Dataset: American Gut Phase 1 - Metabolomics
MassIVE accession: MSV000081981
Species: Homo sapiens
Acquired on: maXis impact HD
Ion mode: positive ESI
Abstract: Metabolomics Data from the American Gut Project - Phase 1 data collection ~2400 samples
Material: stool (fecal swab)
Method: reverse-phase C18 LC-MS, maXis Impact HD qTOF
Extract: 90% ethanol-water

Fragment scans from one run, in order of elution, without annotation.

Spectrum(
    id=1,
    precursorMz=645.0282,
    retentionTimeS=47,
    mz_array=np.array([228.0716, 270.8990, 373.9540, 419.2043, 431.1022, 480.8140, 524.9799, 549.1813, 557.7375, 591.1470, 591.8387, 592.0193, 594.8011, 598.7584, 616.5176, 643.3016]),
    intensity_array=np.array([49, 46, 59, 43, 51, 51, 78, 100, 57, 54, 57, 59, 78, 70, 57, 65])
)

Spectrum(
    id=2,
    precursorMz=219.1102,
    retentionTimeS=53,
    mz_array=np.array([90.0536, 116.0325, 119.0003, 130.9991, 135.0459, 166.9849, 177.0150, 193.0309, 196.9121, 200.9746, 202.0745, 204.0190, 217.1034, 219.1109]),
    intensity_array=np.array([7, 8, 7, 10, 9, 8, 10, 21, 9, 6, 6, 11, 100, 68])
)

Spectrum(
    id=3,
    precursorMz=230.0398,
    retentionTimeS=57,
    mz_array=np.array([114.9719, 134.9411, 147.9421, 154.9726, 157.0280, 205.9889, 230.0405]),
    intensity_array=np.array([49, 98, 60, 62, 77, 43, 100])
)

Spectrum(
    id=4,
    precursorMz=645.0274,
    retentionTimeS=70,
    mz_array=np.array([177.8886, 303.1142, 338.1587, 355.9207, 389.1504, 408.8763, 428.7379, 433.0294, 442.1043, 465.0371, 482.9879, 513.9178, 522.1707, 601.9931, 602.1609, 611.4482, 619.6859, 645.0237]),
    intensity_array=np.array([57, 59, 35, 57, 35, 63, 39, 67, 46, 61, 39, 72, 48, 50, 83, 43, 46, 100])
)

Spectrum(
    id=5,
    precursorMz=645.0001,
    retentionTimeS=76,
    mz_array=np.array([114.9167, 206.9641, 255.0044, 303.8138, 355.4100, 378.8143, 450.7960, 472.2726, 477.5262, 508.9170, 512.7487, 531.8593, 603.0251, 641.2973]),
    intensity_array=np.array([100, 62, 64, 74, 85, 44, 49, 72, 56, 44, 69, 41, 56, 69])
)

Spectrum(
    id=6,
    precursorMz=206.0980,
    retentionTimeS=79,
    mz_array=np.array([84.9587, 113.9889, 118.0630, 143.0743, 144.0797, 146.0592, 153.9587, 155.0580, 163.0585, 163.9383, 170.0594, 186.9547, 188.0704, 189.0738, 189.1114, 189.1556, 193.0335]),
    intensity_array=np.array([5, 10, 26, 6, 12, 39, 11, 10, 10, 9, 15, 6, 100, 16, 9, 10, 10])
)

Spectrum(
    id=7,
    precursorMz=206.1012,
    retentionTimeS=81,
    mz_array=np.array([97.0981, 118.0630, 119.0687, 121.0473, 132.0829, 134.9762, 142.0618, 144.0820, 146.0578, 149.1326, 160.1000, 170.0571, 182.1117, 188.0704, 189.0751, 195.0463, 200.9900, 206.1036]),
    intensity_array=np.array([3, 10, 6, 4, 7, 3, 5, 3, 26, 3, 4, 9, 4, 100, 15, 4, 4, 8])
)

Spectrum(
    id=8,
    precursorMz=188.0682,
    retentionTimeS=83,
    mz_array=np.array([118.0666, 118.9448, 135.9532, 142.0696, 143.0711, 144.0462, 144.0761, 145.0866, 146.0604, 150.8971, 153.8924, 155.0530, 159.9692, 188.0676]),
    intensity_array=np.array([9, 14, 13, 11, 43, 9, 7, 15, 24, 8, 5, 8, 6, 100])
)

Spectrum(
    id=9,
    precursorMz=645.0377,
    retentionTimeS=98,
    mz_array=np.array([83.0201, 284.0745, 350.8732, 375.1191, 448.0995, 481.8742, 526.8061, 534.0601, 547.4288, 583.0024, 602.0344, 622.0403, 636.9592]),
    intensity_array=np.array([83, 63, 46, 46, 60, 51, 66, 86, 69, 63, 100, 63, 83])
)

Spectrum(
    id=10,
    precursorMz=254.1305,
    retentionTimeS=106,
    mz_array=np.array([87.0450, 89.0580, 103.0385, 119.0499, 119.0721, 121.0492, 121.0840, 127.0788, 131.0680, 133.0846, 151.0935, 163.0945, 177.1105, 195.1215, 207.1230, 217.0952, 235.1099, 239.1478]),
    intensity_array=np.array([11, 50, 28, 3, 7, 4, 15, 3, 8, 52, 5, 6, 7, 7, 17, 4, 3, 100])
)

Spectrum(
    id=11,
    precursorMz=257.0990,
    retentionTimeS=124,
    mz_array=np.array([89.0655, 103.0758, 159.0827, 239.1520, 246.0219, 250.9397, 257.0984]),
    intensity_array=np.array([10, 8, 5, 5, 9, 6, 100])
)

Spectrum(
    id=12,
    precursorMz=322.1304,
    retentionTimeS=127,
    mz_array=np.array([124.9851, 145.0163, 156.0872, 197.0285, 200.0824, 207.0541, 219.9816, 233.0713, 246.9819, 251.0772, 263.1220, 268.1193, 274.1208, 283.9544, 302.0878, 316.9708, 320.1396, 322.1334]),
    intensity_array=np.array([11, 8, 15, 13, 7, 8, 11, 25, 12, 19, 10, 10, 8, 14, 13, 16, 100, 40])
)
